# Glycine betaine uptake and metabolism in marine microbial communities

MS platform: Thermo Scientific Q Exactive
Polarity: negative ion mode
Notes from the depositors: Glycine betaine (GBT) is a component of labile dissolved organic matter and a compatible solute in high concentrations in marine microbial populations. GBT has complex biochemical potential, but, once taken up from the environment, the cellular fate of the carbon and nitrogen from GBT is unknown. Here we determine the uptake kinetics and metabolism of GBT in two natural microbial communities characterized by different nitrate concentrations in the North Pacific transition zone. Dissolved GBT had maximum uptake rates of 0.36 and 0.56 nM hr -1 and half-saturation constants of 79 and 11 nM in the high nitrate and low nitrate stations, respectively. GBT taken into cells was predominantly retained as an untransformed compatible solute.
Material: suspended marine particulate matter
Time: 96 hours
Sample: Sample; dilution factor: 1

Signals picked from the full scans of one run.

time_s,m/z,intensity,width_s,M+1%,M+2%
350,96.056,4.7e5,4,-,-
350,108.019,3.8e5,5,-,-
350,111.055,3.6e5,6,-,-
350,65.997,2.3e5,9,-,-
351,82.029,4.3e5,7,-,-
353,123.901,1.1e5,8,-,-
353,63.999,1.6e5,5,-,-
353,213.073,1.4e5,10,-,-
354,227.971,1.8e5,5,-,-
355,100.039,8.6e4,6,-,-
356,135.065,2.7e5,16,-,-
356,154.087,1.3e5,23,-,-
357,111.019,3.0e5,20,-,-
357,61.003,2.8e5,22,-,-
357,138.066,1.5e5,5,-,-
358,110.035,2.4e5,6,-,-
358,186.078,2.2e5,8,-,-
358,159.067,2.2e5,8,-,-
358,107.024,1.7e5,32,-,-
358,97.040,1.6e5,6,-,-
359,60.869,6.2e5,6,-,-
359,61.027,3.0e5,28,-,-
359,84.008,2.9e5,40,-,-
359,60.967,2.3e5,8,-,-
360,89.023,7.3e5,49,-,-
360,61.036,3.7e5,108,-,-
360,157.051,1.7e5,8,-,-
360,131.035,1.5e5,8,-,-
361,99.925,1.5e5,58,-,-
361,137.940,1.3e5,19,-,-
361,166.957,1.1e5,8,-,-
363,61.017,3.3e5,24,-,-
363,130.040,2.3e5,9,-,-
363,227.202,1.6e5,45,-,-
363,138.019,1.6e5,31,-,-
363,71.013,1.3e5,7,-,-
364,61.006,2.1e5,22,-,-
364,243.062,2.1e5,22,-,-
364,63.999,1.5e5,8,-,-
365,61.027,3.4e5,10,-,-
365,100.039,1.2e5,22,-,-
366,72.992,1.4e5,17,-,-
368,214.080,1.8e5,44,-,-
369,96.008,1.1e5,17,-,-
370,91.029,8.0e5,5,-,-
370,120.056,6.7e5,4,-,-
370,130.040,6.7e5,5,-,-
370,121.051,5.8e5,4,-,-
370,145.051,5.7e5,4,-,-
370,131.035,5.2e5,5,-,-
370,118.040,5.1e5,5,-,-
370,171.067,4.5e5,7,-,-
370,105.045,4.5e5,5,-,-
370,133.051,4.3e5,5,-,-
370,157.051,4.3e5,5,-,-
370,159.067,4.1e5,5,-,-
370,136.051,3.9e5,4,-,-
370,148.051,3.9e5,5,-,-
370,163.062,3.6e5,5,-,-
370,186.078,3.0e5,9,-,-
370,144.056,2.3e5,8,-,-
370,146.071,2.3e5,10,-,-
370,162.067,2.2e5,7,-,-
370,173.083,1.8e5,8,-,-
370,208.061,1.1e5,7,-,-
370,161.046,1.1e5,7,-,-
371,65.997,1.9e5,8,-,-
371,336.328,1.0e5,13,-,-
372,152.001,3.4e5,25,-,-
373,216.025,1.6e5,20,-,-
375,65.013,6.7e5,4,-,-
375,82.040,6.6e5,9,-,-
375,92.024,5.0e5,10,-,-
375,68.013,4.2e5,8,-,-
375,95.024,2.4e5,15,-,-
375,111.055,2.0e5,10,-,-
375,281.998,1.7e5,21,-,-
375,138.066,1.4e5,11,-,-
375,99.925,1.0e5,11,-,-
376,60.967,5.4e5,6,-,-
376,124.051,2.2e5,11,-,-
376,96.056,1.3e5,10,-,-
377,60.870,7.4e5,15,-,-
377,60.975,1.6e5,8,-,-
377,117.018,1.4e5,28,-,-
377,74.023,1.4e5,6,-,-
377,321.990,1.4e5,9,-,-
377,112.998,1.3e5,33,-,-
379,114.935,6.9e5,51,-,-
379,60.957,3.3e5,15,-,-
380,76.969,2.0e5,128,-,-
381,121.051,6.1e5,6,-,-
381,120.056,4.9e5,7,-,-
381,163.062,3.9e5,6,-,-
381,311.169,1.7e5,30,-,-
382,205.159,2.3e5,53,-,-
382,173.082,1.4e5,6,-,-
384,186.078,3.0e5,7,-,-
384,193.050,2.4e5,30,-,-
385,87.008,1.2e5,6,-,-
385,331.000,9.9e4,11,-,-
386,239.140,1.4e5,14,-,-
386,88.003,1.2e5,34,-,-
386,146.024,8.8e4,10,-,-
386,141.000,8.4e4,11,-,-
386,344.979,9.5e4,8,-,-
387,156.102,1.7e5,16,-,-
387,63.999,1.3e5,16,-,-
391,164.071,1.9e5,28,-,-
391,123.901,1.8e5,24,-,-
392,61.027,3.1e5,16,-,-
392,227.967,1.9e5,39,-,-
392,112.998,1.2e5,9,-,-
395,82.040,7.4e5,5,-,-
395,65.013,7.0e5,6,-,-
395,82.029,5.0e5,5,-,-
395,136.051,4.0e5,12,-,-
395,133.051,3.6e5,9,-,-
395,111.055,3.6e5,7,-,-
395,148.051,3.5e5,6,-,-
395,124.051,2.6e5,12,-,-
395,95.024,2.5e5,14,-,-
395,122.035,2.3e5,6,-,-
395,138.066,2.2e5,6,-,-
395,175.062,2.0e5,6,-,-
395,189.077,1.5e5,8,-,-
395,108.056,1.4e5,6,-,-
395,149.046,1.3e5,6,-,-
395,74.023,1.3e5,6,-,-
396,61.004,2.1e5,13,-,-
397,105.045,7.3e5,6,-,-
397,145.051,7.2e5,7,-,-
397,120.056,7.1e5,8,-,-
397,118.040,6.3e5,4,-,-
397,171.067,6.0e5,6,-,-
397,130.040,5.4e5,14,-,-
397,121.051,5.4e5,5,-,-
397,131.035,5.2e5,7,-,-
397,123.055,4.4e5,8,-,-
397,159.067,4.1e5,6,-,-
397,157.051,4.1e5,10,-,-
397,134.035,4.1e5,10,-,-
397,186.078,3.8e5,6,-,-
397,198.078,3.0e5,16,-,-
397,162.067,2.7e5,5,-,-
397,144.056,2.5e5,10,-,-
397,227.965,2.3e5,41,-,-
397,173.082,2.3e5,6,-,-
397,122.966,1.7e5,56,-,-
397,172.062,1.5e5,6,-,-
397,185.082,1.5e5,8,-,-
397,202.073,1.4e5,8,-,-
397,146.071,1.4e5,6,-,-
398,61.027,3.1e5,48,-,-
399,96.008,1.3e5,14,-,-
401,61.017,3.0e5,13,-,-
401,87.008,1.7e5,14,-,-
402,61.005,2.5e5,21,-,-
402,137.035,1.0e5,13,-,-
403,194.905,1.8e5,37,-,-
403,325.184,1.1e5,11,-,-
404,60.979,2.1e5,32,-,-
404,88.987,1.5e5,23,-,-
404,170.118,1.1e5,7,-,-
405,237.124,5.9e5,149,-,-
406,61.009,1.8e5,30,-,-
406,292.931,1.3e5,8,-,-
409,128.034,9.7e4,9,-,-
410,92.024,6.2e5,4,-,-
410,138.066,2.5e5,8,-,-
410,144.056,1.8e5,12,-,-
410,162.078,1.7e5,14,-,-
410,108.056,1.7e5,15,-,-
410,61.028,1.6e5,13,-,-
410,173.082,1.5e5,11,-,-
410,225.089,1.2e5,17,-,-
410,141.001,7.9e4,6,-,-
411,60.870,7.6e5,17,-,-
411,185.082,1.2e5,9,-,-
411,105.935,1.1e5,10,-,-
412,311.169,1.0e5,9,-,-
413,114.935,5.1e5,4,-,-
413,186.965,2.1e5,39,-,-
413,213.088,1.2e5,9,-,-
413,166.957,9.4e4,8,-,-
414,294.954,2.1e5,33,-,-
416,102.055,9.0e4,10,-,-
417,138.066,1.8e5,4,-,-
417,72.008,1.3e5,6,-,-
418,60.870,6.7e5,6,-,-
418,189.078,1.2e5,8,-,-
418,137.035,9.2e4,8,-,-
419,74.023,1.7e5,8,-,-
419,129.091,1.5e5,81,-,-
419,97.040,1.1e5,5,-,-
420,209.969,2.3e5,33,-,-
421,126.986,7.3e5,15,-,-
421,114.935,4.6e5,8,-,-
421,144.957,2.1e5,35,-,-
421,420.953,1.3e5,15,-,-
